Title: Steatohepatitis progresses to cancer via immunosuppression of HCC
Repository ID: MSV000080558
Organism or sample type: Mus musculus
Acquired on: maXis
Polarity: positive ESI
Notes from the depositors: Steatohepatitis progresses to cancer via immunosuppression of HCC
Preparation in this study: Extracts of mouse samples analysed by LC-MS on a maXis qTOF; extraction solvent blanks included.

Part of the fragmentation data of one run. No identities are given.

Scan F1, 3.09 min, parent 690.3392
strong (>30%): 213.1231 690.3331
medium (5-30%): 150.8807 181.0458 185.0933 187.1419 214.1214 226.1132 248.0965 255.1169 303.0765 311.1019 329.1159 347.1289 409.1990 420.1144 444.2185 478.2261 511.1471 536.9109 544.1722 551.1995 636.3004 651.2875 670.0967 672.3119 672.3401 688.3669

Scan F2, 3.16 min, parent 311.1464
strong (>30%): 311.1456
medium (5-30%): 86.0965 95.0833 110.0729 119.0824 130.0662 139.0640 179.1133 190.1365 193.0516 194.0032 195.0873 207.0779 211.0780 216.1730 218.0418 227.1043 228.1029 235.0894 243.0393 245.0724 255.1613 291.1786 302.0788 306.8294 309.1363 309.1645 309.1971

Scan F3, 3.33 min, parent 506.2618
strong (>30%): 506.2593
medium (5-30%): 132.0767 221.1346 277.0744 295.1977 310.1330 445.9069 455.1288 480.3845 488.1035 488.2794 503.5276 504.2282 504.3355
weak (<5%): 112.0400 143.0743 179.0968 182.1617 193.1304 203.0857 208.0000 233.1226 242.0961 257.1307 421.0863 447.2830 465.1364 467.7639

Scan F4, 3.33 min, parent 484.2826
strong (>30%): 206.1183 318.2209 336.2255 482.2884
medium (5-30%): 83.0487 86.0944 111.0742 113.1121 132.1018 143.0383 158.0611 159.1182 164.1144 167.0766 211.1400 221.1475 250.1447 263.0876 277.2005 285.1307 312.1991 336.9339 405.1033 412.0933 426.1639 454.1207 470.4416 482.2227

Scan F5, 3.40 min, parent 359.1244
strong (>30%): 106.0636 160.0431
medium (5-30%): 81.0726 114.0353 160.0200 161.0461 171.1160 174.0568 191.0814 228.8497 230.1017 249.1774 259.0760 265.2549 278.1266 289.1084 295.1378 301.0593 307.1103 324.1393 326.1305 329.1188 333.0448 333.0939 338.6713 339.2861 357.0873 357.1767

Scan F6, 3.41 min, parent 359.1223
strong (>30%): 106.0666 160.0434 201.0662 324.1353
medium (5-30%): 114.0367 115.0205 118.0649 128.0493 130.0852 147.0889 161.0436 162.0350 173.0717 174.0621 175.0858 181.0524 191.0865 259.0730 306.1141 307.1121 313.1214 323.1997 333.0902 334.0929 334.1481 337.1294 350.1241 357.1440

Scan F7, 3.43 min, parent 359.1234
strong (>30%): 160.0424
medium (5-30%): 87.0248 106.0644 114.0364 130.0681 132.0782 132.0998 137.0582 161.0429 162.0371 181.0496 187.0884 189.0672 201.0669 216.0900 223.1032 254.0838 263.1227 299.0557 308.1216 311.2166 324.1430 325.1386 329.1144 333.0878 337.1287 339.2861 357.1421

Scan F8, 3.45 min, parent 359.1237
strong (>30%): 106.0647 160.0431 324.1416
medium (5-30%): 87.0265 125.0988 128.0534 135.1184 141.0674 158.0592 161.0460 161.0979 181.0503 191.0897 209.0960 261.1245 264.1057 265.2484 299.0603 318.2143 321.1960 325.2318 333.0944 337.1253 339.2815 341.0627 357.1397 357.1717 357.3062

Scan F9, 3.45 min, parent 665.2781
strong (>30%): 151.0416 204.0606 475.1678 615.2460 616.2491 647.2681 648.2584 663.1667
medium (5-30%): 140.0703 147.1219 201.1025 231.0564 259.1209 260.1131 300.1078 303.1326 313.1098 345.1452 467.7356 474.1664 476.1834 489.1758 507.1945 521.1887 615.6603 633.2347 645.8605 647.3201

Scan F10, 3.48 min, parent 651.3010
strong (>30%): 166.0886 337.1143 339.1330 478.2022 479.2066 619.2867 649.2839 651.2927
medium (5-30%): 120.0819 230.1421 264.1233 305.1458 309.1266 310.1362 313.1161 338.1223 359.1918 369.1458 370.1481 405.1945 436.2061 510.2250 617.2557 619.0361 633.3463 634.3712 649.2028 649.3440

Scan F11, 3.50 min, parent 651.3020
strong (>30%): 309.1216 337.1199 338.1206 478.1986 510.2292 619.2771 651.3055
medium (5-30%): 166.0887 176.0728 264.1192 297.1196 307.1585 311.1770 313.1157 339.1287 340.1355 341.1887 369.1439 370.1488 371.1591 377.1997 387.1847 405.2029 418.1783 450.1961 612.5380 649.2785 649.3815

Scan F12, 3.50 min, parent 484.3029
strong (>30%): 484.2986
medium (5-30%): 156.0738 420.3124 438.2935 482.2828
weak (<5%): 85.0640 98.0673 116.0710 137.0588 143.1117 239.0892 240.1406 256.1130 276.0518 307.1819 342.0386 349.8685 356.1142 356.1485 413.3065 418.2531 422.2753 436.2614 439.2981 464.2700 464.3021 465.1241 471.1845
